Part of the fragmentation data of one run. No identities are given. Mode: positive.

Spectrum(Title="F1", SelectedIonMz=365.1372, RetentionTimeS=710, data=[(76.952,58),(164.890,97),(187.125,67),(209.092,39),(246.300,84),(251.124,84),(251.194,51),(324.331,43),(336.150,100),(363.155,43)])

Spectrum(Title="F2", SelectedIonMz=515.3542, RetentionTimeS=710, data=[(111.113,12),(157.087,12),(162.049,12),(283.250,12),(350.143,11),(389.247,13),(469.320,18),(513.288,21),(513.411,21),(515.349,100)])

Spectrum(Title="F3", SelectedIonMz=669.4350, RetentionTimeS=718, data=[(226.952,18),(235.098,16),(284.996,19),(558.957,16),(586.432,19),(587.432,16),(665.741,17),(667.122,17),(667.575,19),(669.437,100)])

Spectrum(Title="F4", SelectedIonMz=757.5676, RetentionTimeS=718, data=[(117.103,12),(164.010,13),(226.944,19),(248.877,14),(395.970,12),(554.370,12),(645.430,13),(754.838,14),(755.876,12),(757.569,100)])

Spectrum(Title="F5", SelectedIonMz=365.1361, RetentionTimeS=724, data=[(90.975,83),(166.158,79),(234.064,76),(251.213,54),(258.183,61),(270.310,86),(327.190,60),(340.260,100),(361.188,58),(365.134,64)])

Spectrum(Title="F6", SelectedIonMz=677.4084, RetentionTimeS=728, data=[(120.990,11),(175.148,11),(265.199,13),(281.136,10),(286.037,12),(543.036,15),(589.007,11),(594.530,11),(675.424,11),(677.409,100)])

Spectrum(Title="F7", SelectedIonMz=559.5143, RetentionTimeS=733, data=[(87.102,24),(90.980,25),(146.111,25),(162.048,30),(214.997,22),(216.924,24),(276.102,25),(509.279,24),(516.329,25),(559.516,100)])

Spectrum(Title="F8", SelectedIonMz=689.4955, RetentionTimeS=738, data=[(103.044,13),(121.099,12),(216.924,21),(226.950,20),(333.727,14),(465.253,16),(577.357,16),(686.452,13),(687.555,18),(689.492,100)])

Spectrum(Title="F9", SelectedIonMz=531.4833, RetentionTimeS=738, data=[(142.920,13),(176.066,31),(190.982,14),(327.168,13),(330.984,15),(339.677,13),(414.271,14),(446.415,14),(529.399,17),(531.484,100)])

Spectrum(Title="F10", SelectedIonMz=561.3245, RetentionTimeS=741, data=[(121.105,13),(176.073,11),(282.992,12),(403.309,12),(515.284,14),(515.317,23),(559.380,52),(559.440,11),(559.510,40),(561.324,100)])

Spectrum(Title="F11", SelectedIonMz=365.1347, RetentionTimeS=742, data=[(69.100,62),(96.079,100),(117.077,77),(125.073,62),(162.053,46),(184.161,51),(184.885,61),(227.135,56),(298.306,43),(365.134,57)])

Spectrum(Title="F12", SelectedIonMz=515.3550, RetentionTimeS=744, data=[(158.961,41),(176.065,21),(199.130,14),(309.129,16),(321.736,16),(345.290,13),(360.333,13),(513.410,31),(513.504,20),(515.352,100)])

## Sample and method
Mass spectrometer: maXis
Study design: A reference dataset of Achromobacter xylosoxidans grown on Todd Hewitt Agar for building a spectral library. An agar blank is included to separate medium signals from bacterial metabolites.
Run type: blank
Method: maXis instrument
Study: ref Bacteria Proteobacteria Betaproteobacteria Burkholderiales Alcaligenaceae Achromobacter xylosoxidans VVP203
Accession: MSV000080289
